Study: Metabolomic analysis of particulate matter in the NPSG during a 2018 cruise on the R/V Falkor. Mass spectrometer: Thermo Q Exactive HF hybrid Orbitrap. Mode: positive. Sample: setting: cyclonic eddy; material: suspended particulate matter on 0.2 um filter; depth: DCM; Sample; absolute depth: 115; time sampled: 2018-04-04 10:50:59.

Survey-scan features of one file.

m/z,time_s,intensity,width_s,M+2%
707.811,1283,8.7e5,29,-
749.802,1283,8.6e5,20,-
695.851,1283,7.7e5,43,-
634.820,1283,6.6e5,26,-
542.857,1283,6.4e5,37,-
625.791,1283,5.5e5,26,-
480.857,1283,4.5e5,41,-
561.829,1283,4.5e5,19,-
404.886,1283,4.4e5,57,-
499.828,1283,4.2e5,20,-
710.821,1283,3.6e5,36,-
793.765,1283,3.6e5,19,-
90.977,1283,3.5e5,19,-
863.815,1283,3.4e5,24,-
790.323,1283,3.3e5,32,-
622.358,1283,3.3e5,21,-
486.839,1284,8.4e6,55,-
559.856,1284,9.1e5,41,-
541.819,1284,8.9e5,27,-
581.838,1284,7.7e5,35,-
528.856,1284,6.4e5,21,-
82.027,1284,5.7e5,35,-
605.792,1284,5.5e5,14,-
740.783,1284,4.4e5,23,-
739.312,1284,3.3e5,27,-
319.904,1285,9.9e5,59,-
104.009,1285,7.8e5,55,-
380.900,1286,1.4e7,64,-
552.811,1286,7.4e6,49,4
252.928,1286,6.2e6,64,-
676.811,1286,3.9e6,43,-
727.821,1286,2.3e6,34,-
862.813,1286,2.0e6,49,-
621.856,1286,1.2e6,35,-
527.887,1286,1.0e6,58,-
791.793,1286,9.9e5,26,-
549.869,1286,9.3e5,50,-
813.775,1286,4.9e5,26,-
854.296,1286,4.9e5,19,-
766.807,1286,4.6e5,22,-
645.810,1286,4.5e5,35,-
440.839,1286,3.5e5,35,-
488.842,1286,3.3e5,28,-
62.982,1287,4.6e7,71,-
800.812,1287,7.4e6,43,-
208.939,1287,6.6e6,69,-
694.848,1287,6.5e6,50,-
884.794,1287,3.4e6,43,-
769.812,1287,2.2e6,34,-
354.895,1287,1.7e6,53,-
705.839,1287,1.7e6,43,-
760.794,1287,1.6e6,37,-
465.886,1287,8.3e5,50,-
843.305,1287,7.2e5,26,-
487.868,1287,7.1e5,50,-
802.782,1287,5.4e5,23,-
812.805,1287,5.1e5,8,-
875.775,1287,4.8e5,16,-
634.852,1287,4.3e5,50,-
105.043,1287,2.4e6,10,-
106.972,1287,7.7e5,49,-
209.973,1287,6.5e5,30,-
675.341,1287,6.5e5,19,-
656.802,1287,5.4e5,19,-
771.784,1287,4.7e5,15,-
687.802,1287,4.5e5,25,-
885.296,1287,4.5e5,21,-
819.789,1287,3.8e5,27,-
808.798,1287,3.5e5,16,-
822.794,1288,3.1e6,35,-
864.783,1288,9.1e5,35,-
844.775,1288,8.7e5,34,-
759.323,1288,7.0e5,31,-
801.314,1288,6.8e5,33,-
770.313,1288,5.8e5,25,-
854.795,1288,3.4e5,19,-
815.747,1288,3.3e5,10,-
64.016,1289,2.1e7,28,-
842.803,1289,2.4e6,33,-
275.914,1289,1.9e6,65,-
789.821,1289,1.5e6,31,-
831.812,1289,1.5e6,26,-
341.885,1289,1.5e6,59,-
780.802,1289,1.3e6,35,-
742.757,1289,9.1e5,46,-
320.904,1289,6.7e5,69,-
812.304,1289,6.3e5,23,-
718.802,1289,5.8e5,32,-
170.950,1289,5.2e5,63,-
739.815,1289,5.0e5,33,-
729.793,1289,4.8e5,20,-
466.887,1289,4.7e5,43,-
317.916,1289,3.4e5,8,-
751.775,1289,3.3e5,19,-
777.798,1289,3.2e5,6,-
94.046,1291,2.0e6,30,-
70.066,1292,2.6e6,4,-
102.034,1292,3.9e5,6,-
180.124,1292,3.4e5,3,-
